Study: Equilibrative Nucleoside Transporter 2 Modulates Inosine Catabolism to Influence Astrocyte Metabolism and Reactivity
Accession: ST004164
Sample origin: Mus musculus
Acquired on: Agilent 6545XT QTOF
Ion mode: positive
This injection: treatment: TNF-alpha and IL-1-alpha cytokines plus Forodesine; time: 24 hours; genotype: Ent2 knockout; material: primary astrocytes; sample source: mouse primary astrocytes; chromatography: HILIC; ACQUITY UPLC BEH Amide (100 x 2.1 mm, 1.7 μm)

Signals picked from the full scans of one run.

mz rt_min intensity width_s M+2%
125.060 12.48 4.1e2 13 -
122.096 12.49 3.9e2 19 -
179.106 12.49 3.4e2 8 -
74.096 12.52 3.4e2 9 -
114.092 12.53 3.1e2 6 -
82.065 12.53 2.8e2 2 -
127.075 12.54 5.0e2 174 -
157.170 12.54 2.7e2 4 -
155.070 12.56 5.3e2 260 -
100.078 12.56 3.3e2 3 -
123.055 12.57 3.9e2 4 -
427.377 12.58 6.0e2 122 -
85.065 12.58 4.0e2 86 -
239.127 12.58 3.4e2 10 -
95.086 12.59 9.4e2 169 -
155.107 12.59 4.6e2 52 -
102.128 12.59 3.8e2 39 -
213.992 12.59 2.7e2 9 -
109.064 12.60 5.5e2 5 -
115.076 12.61 7.4e2 119 -
209.154 12.63 2.4e2 4 -
122.096 12.64 4.1e2 25 -
83.085 12.64 2.7e2 2 -
109.101 12.64 6.2e2 135 -
100.082 12.64 3.4e2 9 -
132.076 12.65 4.4e2 49 -
157.086 12.67 3.8e2 36 -
151.112 12.67 3.3e2 8 -
329.157 12.67 3.2e2 33 -
222.113 12.68 3.5e2 40 -
138.127 12.68 3.1e2 14 -
55.054 12.69 4.2e2 8 -
114.092 12.69 2.7e2 6 -
59.049 12.69 4.0e2 7 -
345.129 12.69 3.1e2 6 -
113.060 12.71 8.5e2 105 -
157.169 12.72 3.4e2 6 -
128.070 12.72 3.1e2 18 -
228.226 12.72 2.8e2 4 -
196.965 12.72 2.7e2 4 -
251.982 12.73 8.0e2 85 -
227.126 12.73 2.5e2 3 -
123.055 12.74 3.0e2 10 -
98.975 12.77 2.8e2 3 -
179.106 12.79 3.8e2 19 -
169.133 12.79 3.4e2 12 -
345.130 12.79 3.0e2 6 -
619.180 12.79 2.8e2 6 -
320.873 12.79 2.4e2 2 -
213.992 12.80 3.8e2 25 -
143.117 12.84 4.3e2 26 -
83.085 12.84 3.1e2 2 -
138.128 12.84 3.4e2 21 -
135.081 12.84 3.0e2 5 -
196.169 12.85 1.2e3 61 -
195.138 12.85 5.3e2 158 -
55.054 12.85 3.8e2 7 -
125.095 12.85 3.3e2 3 -
100.081 12.85 3.1e2 5 -
109.064 12.86 5.1e2 14 -
265.002 12.86 4.4e2 90 -
241.002 12.87 7.7e2 74 -
98.975 12.87 3.6e2 3 -
167.107 12.88 9.6e2 118 -
157.169 12.88 3.5e2 12 -
123.117 12.89 4.2e2 112 -
193.122 12.89 3.0e2 4 -
185.118 12.89 2.9e2 6 -
228.225 12.89 2.4e2 8 -
136.062 12.90 4.8e2 97 -
102.128 12.90 3.8e2 18 -
139.075 12.91 6.9e2 91 -
196.966 12.91 3.1e2 4 -
153.091 12.92 5.3e2 149 -
119.086 12.92 4.4e2 87 -
83.050 12.93 4.6e2 31 -
142.122 12.94 6.4e2 88 -
124.076 12.94 4.9e2 10 -
320.873 12.94 2.6e2 9 -
183.101 12.94 5.1e2 112 -
290.882 12.94 2.6e2 3 -
165.090 12.96 3.4e2 6 -
436.111 12.97 2.8e2 4 -
88.112 12.97 2.4e2 4 -
81.070 12.98 9.5e2 122 -
345.129 12.98 3.5e2 7 -
255.195 12.98 2.5e2 4 -
98.071 12.99 4.0e2 13 -
193.121 12.99 3.4e2 9 -
91.054 13.00 4.9e2 74 -
135.080 13.03 3.0e2 11 -
234.917 13.04 2.4e2 6 -
169.133 13.04 4.0e2 22 -
117.110 13.05 7.3e2 64 -
137.097 13.06 5.3e2 9 -
101.060 13.07 7.3e2 56 -
132.076 13.07 4.1e2 17 -
169.085 13.08 6.9e2 120 -
253.227 13.09 4.9e2 51 -
85.084 13.09 2.7e2 5 -
329.157 13.09 3.3e2 24 -
245.197 13.09 2.8e2 4 -
239.211 13.09 2.5e2 3 -
107.086 13.10 4.6e2 120 -
222.113 13.12 3.2e2 6 -
463.316 13.12 2.4e2 3 -
128.070 13.13 4.0e2 28 -
82.065 13.14 2.7e2 4 -
137.096 13.16 4.6e2 8 -
130.141 13.16 3.0e2 2 -
239.127 13.16 2.5e2 5 -
122.096 13.17 4.5e2 63 -
55.054 13.18 3.9e2 19 -
100.082 13.18 3.8e2 18 -
250.987 13.19 4.4e2 36 -
157.086 13.19 4.2e2 22 -
112.076 13.19 4.0e2 25 -
138.127 13.19 3.6e2 6 -
393.286 13.21 4.0e2 69 -
413.265 13.21 2.8e2 12 -
214.179 13.22 4.8e2 70 -
139.094 13.22 3.5e2 7 -
193.121 13.22 3.0e2 5 -
124.076 13.23 4.9e2 7 -
153.138 13.23 3.9e2 34 -
125.096 13.23 3.6e2 5 -
83.050 13.24 4.0e2 13 -
449.358 13.24 2.9e2 5 -
213.992 13.25 2.4e2 5 -
112.095 13.27 5.1e2 66 -
228.225 13.28 3.6e2 13 -
329.157 13.28 3.1e2 3 -
82.065 13.29 2.9e2 4 -
195.122 13.29 3.2e2 10 -
345.130 13.29 2.5e2 4 -
83.050 13.32 3.4e2 6 -
98.072 13.32 2.9e2 4 -
179.106 13.32 2.8e2 9 -
103.086 13.33 8.5e2 141 -
75.092 13.34 2.6e2 5 -
130.142 13.34 3.4e2 9 -
102.127 13.35 3.4e2 12 -
304.898 13.35 2.9e2 4 -
184.180 13.36 3.1e2 5 -
139.095 13.37 3.8e2 2 -
413.265 13.37 2.7e2 8 -
137.097 13.38 5.0e2 19 -
288.289 13.40 4.1e2 105 -
162.899 13.40 2.6e2 6 -
193.121 13.42 2.9e2 6 -
447.344 13.42 2.9e2 6 -
100.082 13.44 3.7e2 17 -
239.127 13.44 3.5e2 12 -
109.064 13.44 4.5e2 9 -
179.107 13.46 3.3e2 4 -
253.141 13.47 3.0e2 6 -
55.054 13.49 4.8e2 11 -
98.071 13.50 3.2e2 8 -
157.086 13.51 3.6e2 5 -
139.094 13.52 4.4e2 53 -
194.117 13.52 3.7e2 18 -
102.128 13.52 2.9e2 3 -
181.123 13.54 4.0e2 33 -
179.107 13.55 3.1e2 2 -
211.133 13.55 3.1e2 5 -
83.050 13.57 3.3e2 5 -
195.122 13.57 3.2e2 13 -
113.115 13.57 3.0e2 4 -
169.133 13.58 3.0e2 7 -
253.141 13.58 2.9e2 4 -
124.076 13.59 4.6e2 4 -
111.044 13.59 2.8e2 11 -
109.076 13.63 5.7e2 306 -
141.091 13.63 3.7e2 17 -
94.065 13.63 3.2e2 3 -
152.108 13.64 3.2e2 4 -
109.064 13.66 3.4e2 3 -
82.065 13.66 3.3e2 12 -
253.227 13.68 3.4e2 7 -
157.086 13.68 3.5e2 5 -
73.084 13.68 3.0e2 4 -
112.076 13.69 3.1e2 10 -
124.025 13.69 2.8e2 9 -
194.117 13.70 3.8e2 38 -
100.083 13.71 3.6e2 6 -
75.092 13.71 3.1e2 5 -
159.168 13.73 3.8e2 39 -
228.225 13.73 3.5e2 8 -
138.127 13.73 3.1e2 3 -
55.054 13.74 3.4e2 10 -
108.044 13.74 2.9e2 5 -
118.122 13.76 5.2e2 42 -
195.123 13.78 3.1e2 5 -
143.117 13.79 5.7e2 60 -
393.286 13.79 4.2e2 55 -
119.086 13.81 3.6e2 21 -
152.070 13.82 4.2e2 104 -
94.064 13.82 3.5e2 5 -
155.070 13.84 3.0e2 4 -
79.054 13.85 3.7e2 19 -
